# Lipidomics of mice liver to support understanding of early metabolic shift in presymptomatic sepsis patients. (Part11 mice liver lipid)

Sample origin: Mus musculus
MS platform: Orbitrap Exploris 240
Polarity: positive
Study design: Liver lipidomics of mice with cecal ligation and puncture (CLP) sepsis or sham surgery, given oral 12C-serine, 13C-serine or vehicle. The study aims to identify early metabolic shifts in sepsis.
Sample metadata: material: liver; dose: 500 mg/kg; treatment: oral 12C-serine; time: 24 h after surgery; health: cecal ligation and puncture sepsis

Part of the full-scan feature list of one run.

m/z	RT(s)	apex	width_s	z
531.274	86	2.5e6	3	1
480.309	89	4.1e6	4	1
524.371	114	2.1e7	5	1
286.229	118	1.4e6	3	1
482.324	120	8.6e6	5	1
554.176	120	1.5e6	4	1
518.369	121	1.4e6	3	1
284.331	122	3.5e6	4	1
714.605	128	2.5e6	6	1
686.574	129	9.9e6	4	1
353.266	129	8.9e6	3	1
745.514	129	4.6e6	4	1
415.237	129	3.5e6	5	1
685.577	129	2.4e6	4	-
707.503	129	2.2e6	5	1
690.532	129	2.1e6	5	-
313.274	129	1.5e6	3	1
691.530	130	8.4e6	5	1
742.637	131	1.6e6	7	1
440.410	135	5.4e7	4	1
747.592	188	6.2e6	5	1
801.576	188	4.6e6	3	1
443.268	188	3.0e6	5	1
763.565	188	2.0e6	5	1
381.298	189	1.2e7	3	1
742.637	189	1.0e7	4	1
741.640	189	2.3e6	4	-
739.606	189	1.8e6	3	1
769.574	189	1.4e6	3	1
359.316	189	1.8e6	3	1
341.305	189	1.7e6	3	1
770.668	190	2.4e6	5	1
798.699	190	1.6e6	6	1
468.441	196	2.9e7	3	1
371.316	199	1.5e7	3	1
393.298	199	4.6e6	4	1
416.374	199	2.8e6	4	1
444.405	199	2.4e6	4	1
259.190	199	2.3e6	3	1
723.588	206	2.4e6	4	1
362.298	206	2.1e6	4	2
723.588	218	2.3e6	4	1
532.391	220	1.1e7	4	1
504.360	220	5.1e6	4	1
476.329	220	4.0e6	4	1
459.302	220	3.8e6	4	1
518.376	220	1.6e6	4	1
540.426	223	8.6e6	4	1
801.552	269	4.1e6	5	1
822.482	269	3.7e6	5	1
829.584	269	3.3e6	4	1
554.442	276	1.7e6	5	1
726.530	287	4.1e6	5	1
670.468	287	3.8e6	5	1
754.538	299	4.4e6	8	1
568.457	300	4.0e6	5	1
804.554	303	4.1e6	7	1
778.538	309	1.7e6	7	1
780.553	314	6.5e7	6	1
802.535	314	2.0e6	6	1
808.512	319	4.6e6	6	1
804.553	320	2.0e7	6	1
854.569	321	3.8e6	6	1
876.560	330	8.0e6	6	1
859.533	330	2.0e6	6	1
754.538	330	1.6e6	7	1
599.504	330	1.5e6	6	1
881.515	330	1.4e6	7	1
738.507	336	6.8e6	6	1
774.564	339	1.7e6	7	1
830.569	340	5.7e7	7	1
902.575	340	6.4e6	6	1
852.556	341	4.8e6	6	1
202.078	341	1.7e6	8	1
762.507	342	8.5e6	6	1
784.515	342	3.3e6	6	1
780.554	342	2.6e7	6	1
730.538	343	1.5e7	7	1
804.553	346	3.8e6	8	1
878.575	353	2.3e6	7	1
792.553	354	4.7e6	6	1
756.554	357	2.3e8	7	1
778.536	357	1.3e7	6	1
794.510	357	3.0e6	6	1
202.078	358	3.4e6	13	1
856.585	362	1.5e6	9	1
788.522	363	1.1e7	7	1
806.569	363	7.7e7	7	1
780.553	363	2.6e7	7	1
828.551	363	4.8e6	6	1
818.569	365	2.4e6	7	1
738.507	366	6.3e6	7	1
832.584	368	1.8e6	9	1
778.536	377	2.0e6	7	1
202.078	378	5.1e6	7	1
820.525	378	5.0e6	6	1
782.569	378	3.8e8	7	1
804.551	378	2.1e7	7	1
754.562	378	2.8e6	7	1
872.539	378	1.5e6	7	1
768.554	379	4.3e6	7	1
698.500	379	3.8e6	6	1
714.507	382	1.2e7	7	1
764.522	394	1.2e7	15	1
738.507	394	4.3e6	9	1
778.535	394	2.6e6	8	1
759.589	394	2.2e6	5	1
369.352	395	4.3e6	9	-
756.554	395	9.2e7	7	1
794.569	396	5.2e6	8	1
776.522	396	3.6e6	7	1
744.554	397	5.8e7	6	1
790.537	397	5.1e6	6	1
766.531	397	2.4e6	11	-
768.553	398	1.7e6	7	1
703.575	401	1.2e8	8	1
714.506	401	8.1e6	14	1
725.557	402	6.2e6	4	1
829.554	403	2.0e7	11	-
825.544	405	3.8e6	8	1
817.559	405	2.3e6	9	2
1231.332	405	1.8e6	7	1
891.524	405	1.6e6	8	-
806.569	405	1.8e9	8	1
202.078	405	1.9e7	8	1
203.086	405	4.1e6	8	-
201.646	405	2.3e6	7	-
1220.339	405	2.3e6	8	2
740.522	406	7.0e7	6	1
1228.826	406	3.6e6	5	1
1229.328	406	2.0e6	7	2
826.043	407	4.5e6	7	2
890.523	407	3.4e6	10	-
1231.834	407	2.2e6	6	-
1254.830	407	2.1e6	9	2
828.551	407	3.9e7	11	-
830.558	407	5.4e6	12	1
772.576	407	2.7e6	8	-
928.591	407	1.8e6	8	-
844.525	408	1.1e7	11	1
829.053	408	2.7e6	9	-
1228.323	408	1.9e6	6	-
762.504	408	1.8e6	10	-
1254.328	409	1.7e6	8	-
896.538	409	1.6e6	12	1
770.569	409	2.0e7	10	1
706.539	410	4.8e6	8	1
738.647	418	4.5e6	8	1
870.541	418	1.8e6	9	1
832.585	418	1.3e8	9	1
854.567	418	7.4e6	9	1
836.544	419	1.3e7	7	1
754.536	431	3.5e6	7	1
792.553	431	2.7e6	6	-
732.554	432	8.0e7	9	1
909.546	432	2.9e6	9	1
536.165	433	2.8e6	7	1
793.560	433	2.1e6	12	-
904.591	434	7.7e7	7	1
627.535	434	1.2e7	7	1
932.619	434	2.6e6	7	-
887.564	435	1.7e7	7	1
930.608	435	3.7e6	5	1
203.086	435	4.9e6	8	-
782.569	436	2.0e9	8	1
202.078	436	2.4e7	8	1
858.599	436	9.7e6	8	1
623.503	436	2.6e6	5	1
801.544	436	1.7e6	8	2
764.522	437	4.6e8	8	1
837.610	437	2.2e6	10	-
792.519	437	1.9e6	6	2
786.504	437	6.4e6	11	1
821.529	437	3.7e6	13	1
704.524	437	2.2e6	8	-
740.522	437	2.1e6	9	-
794.060	437	1.5e6	9	-
802.474	438	1.9e6	11	-
1183.802	438	1.6e6	5	-
728.523	439	1.8e6	12	1
804.551	441	2.5e7	13	1
820.524	441	7.6e6	13	-
846.541	446	4.0e6	7	1
830.567	447	1.3e7	7	1
705.591	448	6.4e6	7	1
808.585	448	2.9e8	10	1
820.584	448	7.6e6	9	1
766.563	449	2.7e6	6	-
790.537	450	9.8e7	9	1
812.544	450	1.9e7	8	1
880.590	450	6.8e6	8	1
577.519	451	1.7e6	7	-
603.533	452	3.0e6	7	-
202.078	452	3.7e7	9	-
203.086	452	8.1e6	9	-
777.540	453	7.0e6	10	1
758.569	454	4.4e9	9	1
1148.338	454	5.3e6	10	-
1157.324	454	5.1e6	4	-
227.449	454	2.4e6	9	-
761.532	454	2.3e6	11	-
769.557	454	5.5e6	10	1
203.081	454	4.2e6	10	-
398.762	454	3.9e6	5	-
1190.822	455	2.0e6	7	-
758.427	456	5.7e6	10	-
1156.322	456	4.9e6	9	2
1148.843	456	7.4e6	9	2
770.061	456	6.8e6	9	2
1159.336	456	3.6e6	9	2
842.521	456	3.5e6	12	-
1158.334	456	1.5e6	5	-
778.046	457	8.0e6	7	1
832.587	457	2.1e6	6	-
812.039	458	2.2e6	4	-
1182.331	458	1.7e6	5	-
780.551	459	4.0e7	16	1
796.524	459	1.0e7	15	1
781.056	459	2.5e6	5	-
1183.327	459	2.3e6	5	-
1161.342	460	2.0e6	4	1
690.509	461	2.2e6	10	1
848.542	461	2.0e6	6	1
1195.836	461	1.4e6	5	-
868.538	465	1.6e6	11	1
788.543	467	2.3e6	8	1
806.567	467	3.0e7	13	1
784.585	468	8.2e8	10	1
820.585	468	1.8e7	8	1
822.541	468	6.6e6	13	-
816.554	469	2.4e6	7	1
788.597	469	3.3e6	10	-
782.030	469	1.6e6	8	2
740.522	470	2.0e8	8	1
1480.038	470	6.1e6	7	1
784.661	470	4.4e6	9	1
784.707	470	1.9e6	10	1
834.600	471	1.0e7	9	1
762.504	471	6.0e6	9	1
823.546	471	3.7e6	13	1
813.610	471	1.9e6	7	1
795.572	471	1.6e6	10	2
778.473	471	1.6e6	8	1
720.553	473	3.4e6	7	1
792.591	477	2.5e6	12	1
788.520	483	3.9e6	11	-
766.538	485	8.0e7	11	1
796.585	485	8.2e6	10	1
906.606	485	2.2e6	8	1
789.522	485	1.8e6	12	-
834.600	487	4.1e6	9	1
775.595	487	3.8e6	9	1
753.613	487	5.8e7	9	1
830.566	487	1.5e6	15	1
752.607	488	4.1e6	9	-
1482.053	488	3.2e6	5	1
810.600	489	4.4e7	9	1
808.584	489	2.9e7	11	1
202.078	490	4.1e6	11	1
818.606	490	2.9e6	9	1
832.582	490	2.4e6	11	1
716.522	490	1.7e8	8	1
1432.038	490	7.2e6	7	1
792.551	490	2.3e6	9	1
789.611	490	1.8e6	9	1
754.474	490	1.7e6	8	-
784.585	491	2.5e8	8	1
746.569	491	1.7e7	8	1
738.504	491	7.2e6	9	1
766.575	491	5.1e6	8	1
822.540	491	3.2e6	10	1
806.567	492	1.4e7	11	1
748.528	494	4.6e6	9	1
778.538	504	3.2e6	9	1
634.541	504	2.4e6	9	1
818.566	504	1.7e6	8	1
796.585	505	2.0e7	8	1
606.509	505	5.1e6	7	1
611.465	505	5.0e6	9	1
764.520	505	5.0e6	10	1
627.439	505	4.8e6	9	1
792.553	505	1.6e6	9	1
742.538	506	8.6e7	8	1
772.585	506	1.9e7	8	1
1484.069	506	1.9e6	7	1
794.565	506	1.7e6	8	-
768.590	518	3.5e6	11	1
766.538	520	3.6e6	16	1
834.601	520	1.9e6	11	1
772.585	526	2.0e7	11	1
794.606	528	3.5e6	13	1
632.525	533	5.3e6	9	1
660.557	533	2.5e6	9	1
637.480	535	5.0e6	8	1
653.454	535	4.3e6	9	1
724.527	536	6.0e6	10	1
798.601	536	3.1e6	15	1
810.601	538	8.5e6	10	1
731.606	540	6.7e6	9	1
744.590	540	3.0e6	10	1
834.600	540	2.2e8	8	1
856.582	540	1.4e7	8	1
872.556	540	3.3e6	8	1
202.078	542	2.5e6	8	1
754.538	543	5.0e6	9	1
860.616	544	4.4e6	10	-
756.550	544	3.0e6	9	1
768.553	544	2.3e6	12	1
750.543	544	2.2e6	13	1
734.569	546	4.9e7	11	1
861.619	546	2.4e6	11	-
810.601	561	6.2e6	10	1
687.496	562	2.6e6	14	-
916.548	563	1.6e6	13	-
703.469	563	2.2e6	15	1
782.567	564	3.7e7	12	1
682.541	564	7.8e6	10	1
772.582	564	1.7e6	10	-
688.497	564	1.5e6	14	-
798.541	565	8.9e6	10	1
771.575	565	2.7e6	8	2
844.536	565	2.4e6	14	1
779.559	565	2.4e6	9	1
850.556	565	2.0e6	13	-
1185.352	565	1.4e6	8	2
760.585	565	7.7e8	10	1
783.067	565	2.5e6	10	1
798.600	565	2.2e6	10	-
730.539	566	2.8e6	10	1
1159.849	566	1.5e6	8	2
780.061	567	2.2e6	10	1
760.467	567	1.9e6	10	1
202.078	568	5.0e6	11	1
610.185	571	2.0e6	10	1
560.501	576	8.1e6	9	1
611.608	576	2.3e6	9	1
520.509	577	8.3e6	9	1
576.475	577	2.5e6	8	1
1098.012	577	1.5e6	6	1
538.519	578	1.3e7	9	1
815.537	580	2.2e6	12	1
768.554	580	2.0e6	10	1
848.556	581	7.5e6	10	1
832.582	582	2.7e7	11	1
814.535	582	4.4e6	11	-
810.600	582	6.3e8	9	1
792.554	582	1.2e8	9	1
786.601	582	1.1e8	12	1
809.586	582	2.7e6	13	-
821.594	582	1.6e6	7	2
202.078	584	5.9e6	10	1
808.583	585	5.0e6	14	-
818.568	587	1.9e6	11	1
836.616	588	1.8e7	10	1
587.465	591	2.3e6	10	1
603.439	591	2.1e6	11	1
582.509	593	1.7e6	10	1
768.554	602	4.7e6	9	1
839.570	602	1.5e6	11	2
1224.876	603	3.1e6	9	-
870.552	603	3.0e6	13	-
826.557	603	2.4e6	11	-
1198.374	603	1.7e6	7	-
798.597	604	2.3e6	9	-
203.086	604	1.5e6	13	-
1224.377	605	1.9e6	9	-
786.600	605	1.2e9	11	1
808.582	605	4.2e7	13	1
824.556	605	1.1e7	13	1
202.078	605	7.8e6	11	1
805.575	605	2.8e6	9	2
1225.379	605	2.6e6	10	2
1198.875	605	2.5e6	9	2
1190.389	605	2.2e6	7	2
1201.379	605	1.6e6	8	2
797.591	606	3.6e6	9	2
809.084	606	3.4e6	10	1
876.569	606	2.2e6	14	-
718.538	608	1.0e7	12	1
786.450	608	1.4e6	11	1
834.598	611	2.0e6	11	1
812.616	611	3.0e7	11	1
658.540	612	4.8e6	10	1
663.496	613	3.4e6	9	1
679.470	613	2.5e6	10	-
686.572	613	1.4e6	9	1
629.454	614	8.7e6	22	1
650.572	614	1.9e6	12	1
613.480	615	1.1e7	17	1
636.556	615	4.4e6	15	1
684.556	625	2.6e6	9	1
745.621	625	1.9e6	9	1
841.643	625	2.7e6	11	1
807.510	625	1.9e6	11	-
848.616	626	4.0e6	9	1
852.507	626	1.5e6	14	1
768.553	626	3.5e8	9	1
608.525	626	1.8e7	10	1
774.601	626	3.4e6	10	-
790.535	627	1.2e7	12	1
